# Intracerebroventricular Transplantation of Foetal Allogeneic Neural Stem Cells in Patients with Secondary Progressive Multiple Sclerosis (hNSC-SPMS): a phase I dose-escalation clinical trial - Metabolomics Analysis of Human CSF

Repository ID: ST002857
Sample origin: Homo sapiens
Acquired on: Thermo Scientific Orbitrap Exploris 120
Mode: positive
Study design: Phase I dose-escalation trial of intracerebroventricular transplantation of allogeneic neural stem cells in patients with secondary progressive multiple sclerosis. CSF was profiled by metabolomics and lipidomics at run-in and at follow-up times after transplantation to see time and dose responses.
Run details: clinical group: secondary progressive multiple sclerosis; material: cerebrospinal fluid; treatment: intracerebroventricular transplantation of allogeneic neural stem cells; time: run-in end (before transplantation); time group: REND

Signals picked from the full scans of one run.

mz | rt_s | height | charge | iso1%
375.2118 | 124 | 2.2e5 | - | -
234.1138 | 124 | 1.3e5 | - | -
175.0899 | 124 | 6.5e4 | - | -
688.1619 | 124 | 2.3e5 | 1 | 47
798.5996 | 124 | 1.2e5 | 1 | 39
183.9882 | 124 | 7.0e4 | - | -
800.0795 | 124 | 5.7e4 | - | -
694.1179 | 124 | 5.4e4 | - | -
313.2374 | 124 | 8.1e5 | 1 | 24
302.3054 | 124 | 5.2e5 | - | -
387.2742 | 124 | 3.5e5 | 1 | 26
277.1282 | 124 | 3.3e5 | - | -
406.8397 | 124 | 1.2e5 | - | -
277.2162 | 124 | 1.2e5 | - | -
393.3302 | 124 | 1.2e5 | - | -
185.1173 | 124 | 1.2e5 | - | -
385.1673 | 124 | 1.0e5 | - | -
772.6211 | 124 | 8.3e4 | - | -
235.1304 | 124 | 7.9e4 | - | -
787.6666 | 124 | 7.1e4 | - | -
400.3384 | 124 | 5.6e4 | - | -
339.0543 | 124 | 4.6e5 | - | -
299.0618 | 124 | 3.5e5 | - | -
361.0363 | 124 | 2.7e5 | - | -
105.9537 | 124 | 2.5e5 | - | -
227.0259 | 124 | 1.5e5 | - | -
318.3003 | 124 | 1.4e5 | - | -
370.9915 | 124 | 1.3e5 | - | -
322.0778 | 124 | 1.1e5 | - | -
281.0512 | 124 | 1.1e5 | - | -
230.1055 | 124 | 1.1e5 | - | -
407.0416 | 124 | 1.0e5 | - | -
774.6004 | 124 | 9.9e4 | 1 | 42
340.0535 | 124 | 8.9e4 | - | -
821.6245 | 124 | 6.0e4 | - | -
801.5571 | 124 | 5.0e4 | - | -
258.2791 | 125 | 3.7e5 | - | -
357.3014 | 125 | 2.4e5 | - | -
256.2998 | 125 | 1.0e5 | - | -
329.3163 | 125 | 7.9e4 | - | -
